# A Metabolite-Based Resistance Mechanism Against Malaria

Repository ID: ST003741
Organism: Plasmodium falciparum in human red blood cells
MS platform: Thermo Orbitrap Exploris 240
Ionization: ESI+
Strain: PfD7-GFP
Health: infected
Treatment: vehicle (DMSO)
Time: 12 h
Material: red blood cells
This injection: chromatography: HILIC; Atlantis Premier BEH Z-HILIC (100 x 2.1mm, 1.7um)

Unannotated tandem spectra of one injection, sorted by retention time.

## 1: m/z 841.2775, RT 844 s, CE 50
strong (>30%): 467.1904 553.3055 654.3607 693.3891 713.4088 767.4419 772.4223 772.9258 813.4128
medium (5-30%): 463.2601 466.0641 493.2651 613.3611 621.3433 637.3105 655.3652

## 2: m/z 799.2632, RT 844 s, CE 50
strong (>30%): 611.3049 752.7806 796.0510

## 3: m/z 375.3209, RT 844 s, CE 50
strong (>30%): 57.0183 66.6079 72.2741 114.7428 129.4060 148.2905 179.5975 186.6239 191.4669 232.8386 305.9192

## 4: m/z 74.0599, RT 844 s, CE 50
strong (>30%): 46.0650
medium (5-30%): 74.0603

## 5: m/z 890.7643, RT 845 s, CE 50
strong (>30%): 524.2431 553.3061 654.3614 655.3614 767.4348 768.4460
medium (5-30%): 426.2378 467.1853 512.2352 546.2681 609.3245 637.3345 726.3967 749.4448 772.4293 792.4156 813.4028 848.9473

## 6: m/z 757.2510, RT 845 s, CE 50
strong (>30%): 497.9345 693.4216

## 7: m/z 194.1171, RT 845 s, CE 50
strong (>30%): 58.0650 135.0437 194.1170
medium (5-30%): 107.0496

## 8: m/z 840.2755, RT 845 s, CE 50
strong (>30%): 400.6418 407.5923 413.5073 414.4975 430.2099 438.8837 466.8992 470.3951 488.8860 518.7939 542.3087 550.8388 598.7181 832.8240

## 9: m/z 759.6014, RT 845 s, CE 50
strong (>30%): 759.6099 2975.8699

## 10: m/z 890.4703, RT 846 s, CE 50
strong (>30%): 637.3350 654.3629 767.4476 768.4366 820.4763 860.4462 863.2009
medium (5-30%): 457.2162 477.2434 536.2924 785.4474 795.4119

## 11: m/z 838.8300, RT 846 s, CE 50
strong (>30%): 101.0650 108.1314 110.0712 270.3154 311.9431 394.9206 459.5287 498.7068

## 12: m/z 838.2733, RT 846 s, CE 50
strong (>30%): 112.1552 175.3863

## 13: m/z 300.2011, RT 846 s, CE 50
strong (>30%): 58.1356 122.4099 149.3652 259.3974

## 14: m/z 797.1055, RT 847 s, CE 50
strong (>30%): 467.1879 546.2562 553.3090 620.8565 636.3437 654.3574 655.3689 759.9091 767.4485

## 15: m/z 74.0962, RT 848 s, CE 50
strong (>30%): 74.0963
medium (5-30%): 46.0650

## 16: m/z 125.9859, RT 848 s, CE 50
strong (>30%): 44.2659 56.6683 59.8802 74.3033 74.6645 84.9597 108.0448 113.7258

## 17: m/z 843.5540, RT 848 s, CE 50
strong (>30%): 551.7173 654.3623

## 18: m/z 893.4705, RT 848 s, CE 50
strong (>30%): 552.0278 561.7698

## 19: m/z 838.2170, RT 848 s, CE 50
strong (>30%): 110.0712 135.5441 228.4226 239.0664 242.5243 396.7628

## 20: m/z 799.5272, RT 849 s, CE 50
strong (>30%): 451.5197 468.7304

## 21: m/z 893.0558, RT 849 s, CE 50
strong (>30%): 858.0860

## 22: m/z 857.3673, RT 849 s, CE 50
strong (>30%): 680.3033 710.4429

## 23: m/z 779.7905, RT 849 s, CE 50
strong (>30%): 427.6566 449.6443 459.9993 529.8294 563.3271 601.8160 626.8535 638.0921 640.3093 670.7820 671.0503 717.1454 766.7228

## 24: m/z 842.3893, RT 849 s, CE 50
strong (>30%): 427.7058 462.4272 469.2542 471.2218 490.9920 491.0807 493.1408 500.6860 509.6060 522.3096 522.4623 662.9852 663.4664 715.3134

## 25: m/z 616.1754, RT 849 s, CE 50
strong (>30%): 497.1440 498.1491 557.1642 616.1754
medium (5-30%): 75.0241

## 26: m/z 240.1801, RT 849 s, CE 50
strong (>30%): 95.0366 109.6063 156.8577 210.4712 228.4332

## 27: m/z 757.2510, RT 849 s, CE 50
strong (>30%): 571.5838 727.3989

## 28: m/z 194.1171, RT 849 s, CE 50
strong (>30%): 135.0441 194.1176
medium (5-30%): 58.0651 107.0494 164.9273

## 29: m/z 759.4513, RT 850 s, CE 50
strong (>30%): 475.6635 565.1336

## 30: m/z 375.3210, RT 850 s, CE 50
strong (>30%): 57.4548 129.8725 228.4301

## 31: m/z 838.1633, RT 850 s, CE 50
strong (>30%): 464.6334 789.1662 808.7490

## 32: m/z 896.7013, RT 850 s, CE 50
strong (>30%): 664.0121

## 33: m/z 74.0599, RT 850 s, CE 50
strong (>30%): 46.0650
medium (5-30%): 74.0600

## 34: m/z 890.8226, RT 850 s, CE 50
strong (>30%): 467.1918 530.2958 553.3043 637.3354 654.3598 655.3619 693.3740 767.4463 775.4208 790.3959 820.4737 831.4764 866.5075
medium (5-30%): 438.2111 445.2091 497.2139 610.3301 742.4036

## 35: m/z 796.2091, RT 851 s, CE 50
strong (>30%): 403.3050

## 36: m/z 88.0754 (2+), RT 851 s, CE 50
strong (>30%): 70.0651 88.0757
medium (5-30%): 43.0178 45.4137 47.9647 59.3716 146.2206 152.6314

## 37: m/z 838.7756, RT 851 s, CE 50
strong (>30%): 110.0707 120.0808 136.0755 160.0527 164.0624 360.1452 384.0312

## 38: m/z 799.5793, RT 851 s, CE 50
strong (>30%): 456.2072 518.4175

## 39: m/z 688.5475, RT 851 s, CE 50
strong (>30%): 84.0807 87.9747 110.0716 401.8021 441.4399 613.2920

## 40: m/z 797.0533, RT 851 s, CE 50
strong (>30%): 538.2302 553.3123 579.9305 593.3307 654.3645 671.3491 750.4362 767.4387 768.4371

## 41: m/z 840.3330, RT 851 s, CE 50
strong (>30%): 110.0711
medium (5-30%): 93.0448 120.0806 129.1022

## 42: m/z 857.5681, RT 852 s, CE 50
strong (>30%): 686.1620

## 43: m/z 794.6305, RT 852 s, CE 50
strong (>30%): 85.9767 120.0812 174.9120 365.6717 537.3938

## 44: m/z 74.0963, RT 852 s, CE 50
strong (>30%): 74.0964
medium (5-30%): 46.0651

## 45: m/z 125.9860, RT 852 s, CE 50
strong (>30%): 64.0584 84.9600 87.0819 108.0445

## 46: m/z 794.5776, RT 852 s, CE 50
strong (>30%): 84.0807 110.0712 256.8856 406.2982 726.5900

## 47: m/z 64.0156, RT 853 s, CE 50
strong (>30%): 45.7709 47.7647 49.5805 56.5069

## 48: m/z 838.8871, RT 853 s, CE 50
strong (>30%): 90.8681 94.0387 110.0713 111.8858 188.9750 195.1468 219.8047 223.9019 266.7915 298.0996 299.8762 332.7511 353.9182 397.0482 479.0155 545.6104 550.4069 553.0163

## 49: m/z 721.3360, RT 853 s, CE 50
strong (>30%): 84.0808 86.0966 110.0711 129.1024
medium (5-30%): 83.0604 120.0807

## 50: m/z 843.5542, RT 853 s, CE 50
strong (>30%): 408.6790 557.3457 776.1273

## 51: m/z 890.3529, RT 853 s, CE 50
strong (>30%): 441.2016 445.2088 467.1828 538.2291 553.3068 554.2851 654.3586 726.3724 767.4453 772.4283 820.4714 825.6893 866.5284 867.5018 881.1519

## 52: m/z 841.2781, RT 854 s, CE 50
strong (>30%): 467.1888 553.3054 654.3622 655.3587 656.3661 767.4496 768.4430
medium (5-30%): 466.2745 471.2475 504.2114 612.3831 629.3422 637.3438 656.8623 665.3691 749.4460 750.4338 780.4505

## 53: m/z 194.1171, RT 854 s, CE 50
strong (>30%): 135.0441 194.1167
medium (5-30%): 58.0650 107.0495

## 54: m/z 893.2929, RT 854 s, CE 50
strong (>30%): 1054.5759 1155.6250 2001.2544 2279.2727 2558.4968

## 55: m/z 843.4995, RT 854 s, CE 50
strong (>30%): 492.2406

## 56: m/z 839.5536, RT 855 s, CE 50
strong (>30%): 110.0711 116.9119 120.0806 634.1154

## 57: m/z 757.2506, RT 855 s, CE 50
strong (>30%): 721.1529

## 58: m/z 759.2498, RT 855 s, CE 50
strong (>30%): 406.7477 410.9328 442.2684 442.6684 479.1697 626.1722 633.8459 633.9833 639.7781 678.4421

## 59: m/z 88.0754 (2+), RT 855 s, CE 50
strong (>30%): 70.0650 88.0756
medium (5-30%): 40.4909 43.0178 43.6796 49.5676 71.0492 108.0865 115.9573 165.5635

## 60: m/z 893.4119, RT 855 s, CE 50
strong (>30%): 414.4583 652.7398
